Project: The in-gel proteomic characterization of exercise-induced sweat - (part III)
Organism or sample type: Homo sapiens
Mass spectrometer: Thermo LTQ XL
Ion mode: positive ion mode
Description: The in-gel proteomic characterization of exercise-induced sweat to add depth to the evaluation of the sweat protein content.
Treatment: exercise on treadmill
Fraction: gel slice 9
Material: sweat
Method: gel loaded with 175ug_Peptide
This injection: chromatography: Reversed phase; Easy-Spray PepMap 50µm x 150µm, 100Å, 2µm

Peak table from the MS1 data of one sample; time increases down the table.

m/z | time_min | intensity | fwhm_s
455.225 | 57.08 | 1.9e4 | 29
351.262 | 57.68 | 1.6e4 | 34
391.209 | 57.75 | 1.2e4 | 21
1324.674 | 58.03 | 6.5e4 | 36
504.318 | 58.03 | 6.0e4 | 35
980.547 | 58.03 | 5.1e4 | 35
720.393 | 58.03 | 4.4e4 | 35
833.477 | 58.03 | 4.1e4 | 35
1389.711 | 58.03 | 3.8e4 | 35
1127.615 | 58.03 | 3.7e4 | 35
455.225 | 58.03 | 2.3e4 | 35
353.230 | 58.03 | 1.5e4 | 35
351.214 | 58.03 | 1.2e4 | 36
1502.796 | 58.03 | 1.2e4 | 45
369.225 | 58.03 | 1.1e4 | 44
371.259 | 58.33 | 1.7e5 | 35
422.290 | 58.33 | 6.4e4 | 26
387.253 | 58.33 | 4.0e4 | 44
369.243 | 58.33 | 2.6e4 | 44
351.232 | 58.33 | 2.1e4 | 44
415.233 | 58.33 | 1.1e4 | 62
355.264 | 58.48 | 2.1e6 | 26
373.274 | 58.48 | 1.1e6 | 26
376.269 | 58.62 | 6.6e4 | 44
669.418 | 59.25 | 2.8e5 | 29
713.444 | 59.25 | 2.8e5 | 29
757.471 | 59.25 | 1.1e5 | 39
801.497 | 59.25 | 3.3e4 | 39
691.463 | 59.25 | 1.4e4 | 39
765.497 | 59.25 | 1.3e4 | 29
752.515 | 59.25 | 9.8e3 | 39
625.392 | 59.41 | 7.7e4 | 39
581.365 | 59.41 | 5.2e4 | 29
823.539 | 59.41 | 2.9e4 | 49
771.486 | 59.58 | 1.3e4 | 30
419.316 | 59.58 | 9.6e3 | 78
352.340 | 60.07 | 9.5e3 | 49
441.298 | 60.23 | 1.4e4 | 105
381.280 | 60.76 | 3.8e4 | 37
1390.978 | 61.00 | 1.2e4 | 44
1115.983 | 61.16 | 1.7e4 | 51
1394.727 | 61.16 | 1.3e4 | 48
1112.784 | 61.16 | 1.3e4 | 37
1113.183 | 61.16 | 1.2e4 | 51
1395.227 | 61.16 | 1.1e4 | 51
1112.984 | 61.16 | 1.1e4 | 48
393.298 | 61.33 | 1.6e4 | 64
1119.381 | 61.33 | 1.2e4 | 53
1394.477 | 61.33 | 9.6e3 | 37
1119.181 | 61.50 | 1.2e4 | 51
1119.582 | 61.50 | 1.1e4 | 50
878.438 | 61.61 | 2.0e4 | 58
1116.383 | 61.61 | 1.9e4 | 44
779.369 | 61.61 | 1.8e4 | 65
1116.183 | 61.61 | 1.8e4 | 52
1115.781 | 61.61 | 1.4e4 | 51
1116.583 | 61.61 | 1.0e4 | 51
